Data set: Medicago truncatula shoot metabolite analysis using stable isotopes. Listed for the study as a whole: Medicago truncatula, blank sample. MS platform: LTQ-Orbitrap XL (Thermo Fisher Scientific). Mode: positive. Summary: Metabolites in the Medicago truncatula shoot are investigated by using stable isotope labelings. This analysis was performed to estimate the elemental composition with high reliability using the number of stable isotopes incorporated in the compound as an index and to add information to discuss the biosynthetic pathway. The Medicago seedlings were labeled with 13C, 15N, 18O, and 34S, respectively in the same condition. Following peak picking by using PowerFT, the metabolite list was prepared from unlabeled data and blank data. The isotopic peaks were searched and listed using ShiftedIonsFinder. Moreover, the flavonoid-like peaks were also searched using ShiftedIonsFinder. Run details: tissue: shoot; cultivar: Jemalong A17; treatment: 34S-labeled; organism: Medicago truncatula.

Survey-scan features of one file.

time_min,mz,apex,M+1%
23.46,572.292,1.1e5,-
23.50,627.312,5.0e5,59
23.50,1253.617,2.2e5,66
23.50,492.244,2.0e5,-
23.50,609.218,1.9e5,29
23.50,483.280,1.9e5,-
23.50,626.245,1.3e5,-
23.53,321.145,6.7e5,17
23.53,521.332,2.7e5,32
23.53,543.314,2.2e5,25
23.53,387.153,2.0e5,-
23.53,385.197,1.5e5,-
23.53,391.196,1.2e5,-
23.56,367.123,5.0e5,39
23.56,717.275,3.6e5,35
23.56,716.303,3.5e5,35
23.56,348.150,2.7e5,42
23.56,410.229,1.9e5,28
23.56,409.207,1.7e5,18
23.56,663.266,1.7e5,34
23.56,711.288,1.6e5,-
23.56,638.208,1.1e5,31
23.59,229.073,5.5e5,15
23.59,517.316,2.5e5,28
23.59,961.225,2.3e5,51
23.59,374.218,2.2e5,-
23.59,135.117,2.0e5,-
23.59,457.138,1.7e5,-
23.59,354.176,1.6e5,-
23.59,464.177,1.5e5,-
23.59,696.396,1.5e5,-
23.59,720.308,1.5e5,-
23.59,105.018,1.4e5,-
23.59,383.170,1.4e5,-
23.59,703.281,1.3e5,32
23.59,365.160,1.0e5,-
23.62,158.961,7.0e5,-
23.62,231.050,3.2e5,-
23.62,199.988,2.1e5,-
23.62,236.062,1.9e5,-
23.62,227.983,1.8e5,-
23.62,679.369,1.8e5,42
23.62,127.039,1.4e5,-
23.62,573.238,1.0e5,63
23.62,1107.523,1.0e5,65
23.65,455.153,6.7e5,22
23.65,433.170,5.7e5,-
23.65,559.143,3.5e5,25
23.65,388.160,2.8e5,-
23.65,501.140,2.6e5,-
23.65,313.107,2.0e5,-
23.65,431.155,1.7e5,20
23.65,975.481,1.4e5,57
23.65,288.057,1.3e5,-
23.65,607.333,1.3e5,-
23.65,379.139,1.1e5,-
23.65,355.118,1.1e5,-
23.65,167.107,1.1e5,-
23.68,542.214,3.4e5,33
23.68,315.134,2.0e5,-
23.68,393.116,1.4e5,-
23.71,185.539,7.1e5,16
23.71,308.124,5.1e5,17
23.71,581.188,4.3e5,-
23.71,273.087,4.3e5,13
23.71,105.091,4.0e5,-
23.71,345.188,3.7e5,19
23.71,340.233,3.3e5,17
23.71,161.154,3.1e5,-
23.71,310.071,2.9e5,-
23.71,603.171,2.3e5,32
23.71,245.092,1.7e5,-
23.71,194.545,1.5e5,-
23.71,181.080,1.5e5,-
23.71,174.031,1.2e5,-
23.71,598.215,1.2e5,-
23.71,640.297,1.2e5,-
23.71,336.156,1.1e5,-
23.75,404.155,2.5e5,-
23.75,1137.570,1.6e5,60
23.75,375.050,1.2e5,-
23.75,409.111,1.1e5,-
23.75,291.103,1.0e5,-
23.78,490.228,6.7e5,26
23.78,473.202,4.2e5,22
23.78,207.138,3.3e5,-
23.78,507.079,3.0e5,57
23.78,428.213,2.9e5,-
23.78,225.149,1.8e5,-
23.78,108.356,1.7e5,-
23.78,997.186,1.0e5,49
23.81,371.206,5.4e5,24
23.81,209.154,3.2e5,12
23.81,495.184,2.1e5,24
23.81,492.074,2.0e5,65
23.81,393.188,1.5e5,-
23.81,191.143,1.2e5,-
23.81,425.202,1.2e5,-
23.81,105.022,1.2e5,-
23.81,276.591,1.1e5,-
23.81,447.223,1.0e5,-
23.81,643.403,1.0e5,-
23.85,556.193,2.2e5,27
23.85,535.311,1.0e5,-
23.89,961.225,5.4e5,44
23.89,931.214,2.4e5,50
23.89,1253.580,1.6e5,58
23.89,607.333,1.4e5,31
23.89,646.267,1.2e5,-
23.89,512.203,1.1e5,-
23.93,609.256,2.9e5,39
23.93,398.202,1.8e5,-
23.93,363.165,1.7e5,-
23.93,254.066,1.7e5,-
23.93,345.154,1.5e5,-
23.93,608.291,1.4e5,-
23.93,712.289,1.3e5,71
23.93,521.332,1.2e5,-
23.93,975.480,1.0e5,71
23.93,763.330,1.0e5,51
23.97,175.148,6.9e5,17
23.97,458.239,5.3e5,26
23.97,492.244,3.9e5,25
23.97,373.222,3.1e5,-
23.97,505.134,2.7e5,24
23.97,319.102,1.9e5,-
23.97,497.199,1.4e5,18
23.97,497.170,1.0e5,-
24.00,723.287,5.1e5,36
24.00,753.166,1.8e5,43
24.00,516.198,1.0e5,-
24.04,533.129,4.1e5,26
24.04,713.303,3.3e5,39
24.04,405.129,1.8e5,-
24.08,377.181,3.7e5,25
24.08,682.261,2.7e5,40
24.08,563.140,2.6e5,-
24.08,417.173,2.1e5,19
24.08,412.218,2.1e5,19
24.08,359.170,1.5e5,-
24.08,704.243,1.3e5,34
24.08,679.298,1.3e5,36
24.11,393.116,7.0e5,19
24.11,205.044,4.5e5,21
24.11,193.159,4.4e5,-
24.11,395.191,4.2e5,21
24.11,793.341,2.8e5,39
24.11,397.174,2.0e5,42
24.11,335.113,1.9e5,-
24.11,346.045,1.3e5,-
24.14,377.134,5.0e5,19
24.14,542.214,2.9e5,27
24.18,1253.580,5.3e5,65
24.18,646.267,3.8e5,75
24.18,973.464,3.8e5,52
24.18,1135.554,3.2e5,53
24.18,1105.507,2.4e5,58
24.18,1270.607,2.4e5,48
24.18,357.142,1.7e5,-
24.18,681.385,1.6e5,37
24.18,843.438,1.6e5,45
24.18,182.081,1.5e5,-
24.18,519.332,1.5e5,33
24.18,303.134,1.2e5,-
24.18,535.145,1.1e5,-
24.18,572.230,1.0e5,59
24.18,687.264,1.0e5,38
24.21,306.191,6.9e5,13
24.21,783.177,5.7e5,41
24.21,253.143,5.4e5,16
24.21,799.172,5.3e5,43
24.21,271.154,3.2e5,-
24.21,712.271,2.1e5,30
24.21,334.222,1.3e5,-
24.25,441.173,2.0e5,-
24.25,184.573,1.2e5,-
24.25,724.339,1.1e5,-
24.25,229.073,1.0e5,-
24.28,436.218,5.2e5,19
24.28,505.134,1.3e5,-
24.28,727.293,1.2e5,65
24.28,592.203,1.1e5,-
24.32,1091.527,6.1e5,56
24.32,1108.553,4.7e5,57
24.32,565.241,3.2e5,58
24.32,417.175,2.3e5,-
24.32,457.155,2.0e5,-
24.32,452.213,1.7e5,-
24.32,785.193,1.6e5,41
24.32,435.186,1.1e5,-
24.36,973.464,2.4e5,-
24.36,481.264,2.0e5,26
24.36,1415.632,2.0e5,81
24.36,415.160,1.9e5,-
24.40,562.192,7.2e5,26
24.40,499.202,6.9e5,24
24.40,1121.537,5.1e5,53
24.40,572.291,5.0e5,25
24.40,705.277,3.4e5,46
24.40,723.287,3.3e5,35
